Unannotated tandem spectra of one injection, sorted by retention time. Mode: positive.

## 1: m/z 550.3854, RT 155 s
strong (>30%): 550.3795
medium (5-30%): 184.0734 532.3817 195.0370 104.1082

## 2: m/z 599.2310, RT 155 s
strong (>30%): 557.1820
medium (5-30%): 599.2330 226.9881 119.0881 479.1334 404.9939
weak (<5%): 474.9142 562.8354 439.1039 395.2405 277.1598 590.4079

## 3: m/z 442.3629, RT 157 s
strong (>30%): 442.3618 322.2150 321.2109 59.0623
medium (5-30%): 327.2874 375.3436 320.0143 425.3130 407.2509 298.9545 253.2505 215.9068 206.1587
weak (<5%): 88.0784 340.2220

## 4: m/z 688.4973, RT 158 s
strong (>30%): 483.3652 653.4572 688.4954 581.2417
medium (5-30%): 525.1765 227.1307 415.2299 671.4797 397.2192 393.0891 671.4509 397.2340 653.4854 171.0966 556.3942 571.4297 671.4123 637.2900 526.2856 415.2560 128.9598
weak (<5%): 59.0648 125.0986

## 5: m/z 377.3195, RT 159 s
strong (>30%): 256.9632 377.3171 274.9749
medium (5-30%): 123.1197 98.9762
weak (<5%): 340.7664 214.9588 316.9883 335.0139 214.9478 316.9368 196.9134 292.9868 195.0361

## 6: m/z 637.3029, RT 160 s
strong (>30%): 637.2993 581.2388
medium (5-30%): 525.1797 393.0848
weak (<5%): 337.0220 469.1169 635.2873 469.1302 239.0435 295.1097

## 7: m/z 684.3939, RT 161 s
strong (>30%): 569.3959 684.3863
medium (5-30%): 429.0854 355.0695 643.3040
weak (<5%): 221.0808 401.2120 667.3524 359.0321 661.3322 667.3798 563.1827 350.1070 341.0232

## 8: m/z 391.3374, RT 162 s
strong (>30%): 149.0225
medium (5-30%): 167.0340 123.1174 373.0630 195.1253 116.9674 356.2788 195.0341 354.7892 121.0290 95.0877 207.1001 197.0452
weak (<5%): 133.0905 373.3136 62.9837

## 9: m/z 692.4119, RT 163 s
strong (>30%): 675.3833
medium (5-30%): 675.4251 411.0418 119.0864 619.3284
weak (<5%): 133.0646 563.2620 217.0157 279.1135 219.1655 601.3119 295.1091

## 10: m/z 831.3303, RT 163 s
strong (>30%): 831.3292 195.0356
medium (5-30%): 619.0072 771.1637 116.9691
weak (<5%): 769.3854 134.9760 813.0353 200.8248 195.0632

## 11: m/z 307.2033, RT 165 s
strong (>30%): 307.2005
medium (5-30%): 289.2322 113.0545 180.9881 254.1764 204.9909 203.1221 187.0237 98.9811
weak (<5%): 82.9981 59.0629 143.0529

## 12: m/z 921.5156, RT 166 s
strong (>30%): 904.3799
medium (5-30%): 285.2162 904.4097 786.2887 785.2958 161.0975 285.2350 267.2120
weak (<5%): 861.2208 786.2644 904.3196 668.2008 121.0995 826.3192

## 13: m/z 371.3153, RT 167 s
strong (>30%): 195.0349 354.3446 59.0630 329.0059 116.9681 312.2975
medium (5-30%): 293.0008 310.9960 232.9881 268.9444 250.9889 336.3245 118.9899 83.0882 129.0503 353.0386 134.9809 151.1500 310.9707 95.0870 129.0574 226.9094 353.2902 319.2984 268.9840 268.2577 301.2926 353.2650 336.3473 326.9604 181.1577 319.3199 152.9894
weak (<5%): 244.9275 71.0889 147.0614

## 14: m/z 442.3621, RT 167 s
strong (>30%): 442.3586 59.0629 327.2872 381.9500
medium (5-30%): 407.2460 425.3169 425.3510 407.3927 383.0863 59.0710 155.0098 217.9339 175.1497 383.1471 321.9164
weak (<5%): 382.2401

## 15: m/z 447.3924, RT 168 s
strong (>30%): 447.3952 195.0354
medium (5-30%): 374.3043 253.0882
weak (<5%): 123.1173 116.9699 308.2618 371.0550 59.0641 389.0572 324.9520 371.0449 282.9703 389.0770 384.3580 327.1870 386.9730 58.0650 161.0585 280.9580 149.0198 254.9969 237.0797 81.0695 79.0534 212.9520 371.0677 342.9681 311.0006 298.9686 289.1768 222.9450

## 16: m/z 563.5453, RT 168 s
strong (>30%): 392.2549
medium (5-30%): 374.2440 308.1949 546.4230 282.2764 563.5391 308.2695
weak (<5%): 318.1718 369.2901 207.1076 224.1594 279.0941 503.1654 307.2649 395.3397 519.2296

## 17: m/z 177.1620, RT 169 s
strong (>30%): 98.9766 158.9969
medium (5-30%): 119.0914 118.0859 116.9855 149.0238 135.9692 71.9526 159.0317 160.1104
weak (<5%): 79.0539 136.0794 116.9609 131.0777 58.0674 55.0564 107.0859 56.9708 54.9847 146.0667

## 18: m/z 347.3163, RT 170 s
strong (>30%): 279.0886 220.9683 198.9574 199.0632 59.0630 304.9719 302.9641
medium (5-30%): 312.1874 98.9784 62.9835 237.0801 183.0133 288.2868 286.9441 139.0038 184.9957 123.1185 89.0626 181.0141 137.0359
weak (<5%): 111.0945 96.0713 95.0875

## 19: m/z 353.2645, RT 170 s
strong (>30%): 293.0044 232.9827 250.9941 146.8750
medium (5-30%): 311.0130 148.8909 202.9203 128.9516 83.0850 59.0648 228.8970 311.0414 303.2896 293.8790
weak (<5%): 246.9702 233.9822 109.1020 69.0702 335.3473 133.1011 128.9607 57.0769 107.0859 195.0362 116.9701

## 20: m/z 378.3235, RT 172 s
strong (>30%): 378.3224
medium (5-30%): 123.1184
weak (<5%): 256.9642 275.9839 341.7777 257.9767 361.3035 81.0738 327.2415 274.9711 279.0830 69.0727 67.0561 105.0720 216.9482 214.9614 57.0726

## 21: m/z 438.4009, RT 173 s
strong (>30%): 239.1477 133.0840 421.3478 59.0616
medium (5-30%): 89.0613 257.9667 421.2729 177.1042 403.2448 290.0266 256.9656 195.0297
weak (<5%): 421.3703 177.1151 149.0253 125.0979 316.9809 195.1288

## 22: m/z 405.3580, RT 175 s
strong (>30%): 312.2441 388.2922 238.9163 133.1000 176.1508 145.1025 330.2503 119.0832 130.0747
medium (5-30%): 129.0725 120.0876 148.1191 132.0899 187.1470 284.2075 195.0361 91.0558 107.0863 185.1307 211.1469 294.2279 200.1509 92.0578 182.1010 184.1220 282.8902 256.9248 155.0839 214.1630 319.2831 135.1186 175.1482 216.1861 144.0953 173.1339 160.1172

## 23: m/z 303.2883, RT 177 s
strong (>30%): 303.2910 199.0237 138.9662 183.0295 182.9720 220.9701 59.0624
medium (5-30%): 286.2129 260.9929 219.9834 71.0857 154.9365 198.8945 134.9294 109.0703 180.9785 181.0107 286.2272 285.2122 57.0753
weak (<5%): 95.0847 89.0606

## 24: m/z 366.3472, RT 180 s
strong (>30%): 59.0626 366.3480
medium (5-30%): 349.2939 149.0217 306.0079 195.0322 305.9598 279.0939 219.0590 332.2651 237.1555
weak (<5%): 331.2571 195.1245 116.9653 349.2652 306.0206 247.2019 216.9523 349.2232 322.0187 263.0130 288.9792 199.2110 349.1950 349.2430 115.0742 71.0882 145.0832 349.2097 85.1024

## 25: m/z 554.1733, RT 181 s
strong (>30%): 371.1012 355.0690 223.0639
medium (5-30%): 554.1715 281.0521 267.0003 537.1429 207.0324 299.0597 285.0095 371.1273 297.0838 519.1281 445.1213 225.0438
weak (<5%): 73.0480 268.9799 265.0158 429.0873 341.0271 339.0345 209.0102 353.9588 357.0869 326.9673 315.0952 415.0338 385.9366 369.9012 491.8691 434.0197

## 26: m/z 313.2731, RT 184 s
strong (>30%): 149.0243 225.2212 253.2157 91.0558
medium (5-30%): 205.0875 313.2730 217.1947 123.1126 235.2047 173.0960 118.0890 296.2231 119.0875 133.1036
weak (<5%): 65.0398 57.0726 71.0509 151.1460 95.0868 271.2231 239.0707 81.0751 272.9784 147.1231 135.1171 67.0527 165.1614 81.0674 123.0864 253.1216 109.1008 235.2184 88.0748 175.1522 69.0748 153.1289

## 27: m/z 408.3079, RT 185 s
strong (>30%): 250.1776 408.3075 221.1745 266.1721
medium (5-30%): 362.3011 406.2951 81.0197 206.1504 178.1206 150.0886 220.1675 248.1624 164.1040 192.1374
weak (<5%): 94.0276 222.1825 149.0252 391.3443 249.1689 236.1610 136.0743 179.1275 294.1654 195.1214 122.0573 165.1147 334.3032 391.2877 108.0416 151.0963 249.2085 137.0810 362.3350 95.0348

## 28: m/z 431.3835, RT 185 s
strong (>30%): 237.0823 195.0370
medium (5-30%): 116.9693 431.3824 134.9797
weak (<5%): 371.2210 59.0627 308.9204 209.1617 208.1647

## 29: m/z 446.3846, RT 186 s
strong (>30%): 446.3839 59.0639
medium (5-30%): 60.0669 179.1100 411.3040
weak (<5%): 428.8855 121.1028 369.2997 342.0312 220.9210 133.0995

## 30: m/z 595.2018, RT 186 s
strong (>30%): 595.2037 59.0632
medium (5-30%): 401.1974 470.9049 444.9140 410.8033 405.9122 432.9760
weak (<5%): 470.9600 428.9168 368.8998 404.9332 344.8900 195.0361

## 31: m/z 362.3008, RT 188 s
strong (>30%): 327.2953 253.2591
medium (5-30%): 327.2833 283.2610 271.2452 345.2925 327.2440 343.8752 129.0537 57.0721 345.1784
weak (<5%): 95.0861

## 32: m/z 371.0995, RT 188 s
strong (>30%): 195.0356 325.3344 59.0626 329.0077 116.9678 311.0016
medium (5-30%): 266.9898 353.0616 128.9543 268.9513 184.8594 162.9281
weak (<5%): 148.8895 81.0719

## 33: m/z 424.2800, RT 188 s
strong (>30%): 239.1473 424.2809 149.0195
medium (5-30%): 407.3338 237.1475 299.0768 195.0342 133.0852 129.0858

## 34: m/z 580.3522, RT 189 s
strong (>30%): 195.0359 580.3535
medium (5-30%): 116.9689
weak (<5%): 152.9866

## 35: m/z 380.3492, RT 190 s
strong (>30%): 363.3200 380.3528
medium (5-30%): 195.1214 345.3045 256.9648 149.1308 127.1155 363.2964 109.1020 149.0238 251.0514 363.2541 133.0850
weak (<5%): 214.9596 97.1007 223.1716 195.0380 233.0367 345.2248 217.0191 259.9644 137.1318 57.0705 107.0891 149.0403 215.9663 361.9010 356.9751 195.1970 214.9467 320.2259 317.3249 123.1233 107.0801 279.0987 275.9874

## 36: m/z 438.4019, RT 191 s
strong (>30%): 239.1493 421.3550 133.0856
medium (5-30%): 59.0632 195.0354 317.9758 403.2534 89.0605 149.0227 177.1169 429.8329 257.9680
weak (<5%): 420.3427 378.1949 356.2182 355.3477 151.0959 243.0800 116.9685 421.2822 403.3210 256.9648 221.1384 89.0819 196.0379 69.0733 274.9761 60.0674 125.0990 125.1090 421.2634 421.2402 272.0166 247.9850

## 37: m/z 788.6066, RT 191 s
strong (>30%): 788.6077
medium (5-30%): 444.2660 668.5261 728.4509 443.2648 603.5503
weak (<5%): 753.5408 771.5771 728.5494 309.2030 728.5231 654.4916 771.6092 667.5287 771.5563 504.1982 753.4982 323.2256 711.3770 706.4584 608.5081 594.2688 310.2121 133.0878 221.1489 603.5128 594.3496 324.2325 384.2571 730.4484 728.4053 177.1116 691.4738 684.4590 636.4955 89.0588

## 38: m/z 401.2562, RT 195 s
strong (>30%): 383.2206 401.2589 323.2244 289.0634 341.2312
medium (5-30%): 59.0616 195.0367 341.0930 341.2495 149.0269 323.2480 289.0775

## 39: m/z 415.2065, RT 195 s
strong (>30%): 415.2080
medium (5-30%): 217.0191
weak (<5%): 303.0831

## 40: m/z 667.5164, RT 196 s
strong (>30%): 667.5179 323.2243 607.4969
medium (5-30%): 341.2365 309.2103 327.2202 383.2489
weak (<5%): 649.4857 341.2668 195.0308 322.2029 607.5283 401.2506 367.2828 359.2535 353.2069 625.5020 607.2579

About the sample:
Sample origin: Mus musculus
Health: control
Genotype: db/m control
Material: Retina
Method: positive ion mode
Dataset: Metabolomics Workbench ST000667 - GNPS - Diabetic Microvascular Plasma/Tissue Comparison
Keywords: Metabolomics Workbench, ST000667, MS analysis
